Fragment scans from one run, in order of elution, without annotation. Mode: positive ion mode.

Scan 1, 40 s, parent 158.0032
mz=78.9973 int=16, mz=84.9600 int=11, mz=97.0078 int=48, mz=98.0966 int=3, mz=102.0913 int=2, mz=102.9702 int=2, mz=106.9921 int=82, mz=125.0027 int=100, mz=158.0034 int=3

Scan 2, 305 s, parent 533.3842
mz=77.0362 int=3, mz=81.0701 int=3, mz=85.1017 int=3, mz=89.0598 int=10, mz=133.0863 int=5, mz=141.8997 int=3, mz=177.1118 int=4, mz=195.1231 int=7, mz=342.9890 int=3, mz=363.3108 int=57, mz=408.3141 int=5, mz=408.3686 int=100, mz=431.9460 int=3, mz=513.5652 int=3

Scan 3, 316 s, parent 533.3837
mz=89.0599 int=10, mz=133.0861 int=6, mz=195.1227 int=8, mz=363.3109 int=52, mz=408.3689 int=100

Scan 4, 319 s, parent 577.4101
mz=85.1011 int=3, mz=89.0600 int=16, mz=91.0574 int=6, mz=97.1018 int=3, mz=133.0865 int=11, mz=177.1120 int=5, mz=195.8254 int=2, mz=239.1497 int=6, mz=301.2743 int=3, mz=371.1615 int=5, mz=407.3373 int=47, mz=452.3949 int=100, mz=452.4597 int=3, mz=475.0046 int=3, mz=524.9485 int=3

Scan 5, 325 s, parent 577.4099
mz=85.1016 int=2, mz=89.0599 int=17, mz=91.0578 int=2, mz=133.0860 int=13, mz=177.1122 int=3, mz=239.1492 int=8, mz=407.3371 int=48, mz=452.3954 int=100, mz=497.4237 int=5

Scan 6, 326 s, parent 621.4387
mz=85.1012 int=3, mz=89.0598 int=19, mz=133.0860 int=11, mz=167.0997 int=2, mz=177.1125 int=4, mz=195.0994 int=2, mz=212.9185 int=2, mz=257.2465 int=4, mz=260.3191 int=3, mz=283.1761 int=6, mz=341.2628 int=3, mz=451.3630 int=27, mz=496.4211 int=100, mz=496.4939 int=6, mz=582.5262 int=3

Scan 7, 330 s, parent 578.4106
mz=85.1016 int=4, mz=89.0599 int=30, mz=90.0636 int=5, mz=91.0577 int=5, mz=91.8871 int=4, mz=133.0861 int=20, mz=134.0896 int=6, mz=177.1123 int=4, mz=184.8894 int=7, mz=190.1180 int=3, mz=231.0861 int=3, mz=239.1493 int=4, mz=371.1627 int=4, mz=381.2421 int=4, mz=403.3805 int=3, mz=407.3371 int=10, mz=408.3413 int=49, mz=451.3643 int=10, mz=452.3951 int=20, mz=453.4000 int=100, mz=481.5400 int=4, mz=496.4234 int=15, mz=498.4266 int=19

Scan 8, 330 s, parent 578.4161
mz=85.1016 int=5, mz=89.0596 int=23, mz=90.0632 int=4, mz=91.0575 int=5, mz=91.8894 int=8, mz=93.9730 int=3, mz=133.0857 int=15, mz=151.1349 int=3, mz=178.1143 int=4, mz=184.8897 int=3, mz=239.1488 int=5, mz=257.2455 int=4, mz=407.3369 int=10, mz=408.3410 int=44, mz=451.3647 int=7, mz=452.3942 int=12, mz=453.3999 int=100, mz=496.4212 int=13, mz=498.4266 int=18

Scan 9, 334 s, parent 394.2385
mz=89.0594 int=4, mz=129.0189 int=5, mz=185.0830 int=4, mz=195.1228 int=10, mz=222.1073 int=5, mz=234.7411 int=4, mz=349.1818 int=100, mz=367.1924 int=5

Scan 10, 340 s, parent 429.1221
mz=80.9480 int=13, mz=371.1150 int=3, mz=371.1634 int=100, mz=429.1227 int=2

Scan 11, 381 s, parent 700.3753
mz=83.0492 int=19, mz=91.1207 int=3, mz=162.0311 int=3, mz=175.0157 int=9, mz=181.0265 int=32, mz=227.0476 int=13, mz=257.0584 int=7, mz=272.7562 int=3, mz=276.7364 int=3, mz=283.1095 int=9, mz=289.9539 int=3, mz=313.1201 int=37, mz=369.1827 int=31, mz=487.1265 int=8, mz=543.1907 int=44, mz=591.4916 int=4, mz=599.2545 int=47, mz=599.4155 int=4, mz=655.3174 int=100

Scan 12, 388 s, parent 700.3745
mz=83.0494 int=23, mz=147.1172 int=3, mz=175.0156 int=8, mz=181.0263 int=32, mz=227.0469 int=10, mz=231.0783 int=3, mz=257.0591 int=4, mz=283.1104 int=10, mz=313.1201 int=42, mz=313.1559 int=3, mz=331.1295 int=3, mz=369.1833 int=29, mz=487.1288 int=9, mz=543.1915 int=44, mz=599.2545 int=50, mz=655.3166 int=100

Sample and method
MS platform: Q Exactive
Study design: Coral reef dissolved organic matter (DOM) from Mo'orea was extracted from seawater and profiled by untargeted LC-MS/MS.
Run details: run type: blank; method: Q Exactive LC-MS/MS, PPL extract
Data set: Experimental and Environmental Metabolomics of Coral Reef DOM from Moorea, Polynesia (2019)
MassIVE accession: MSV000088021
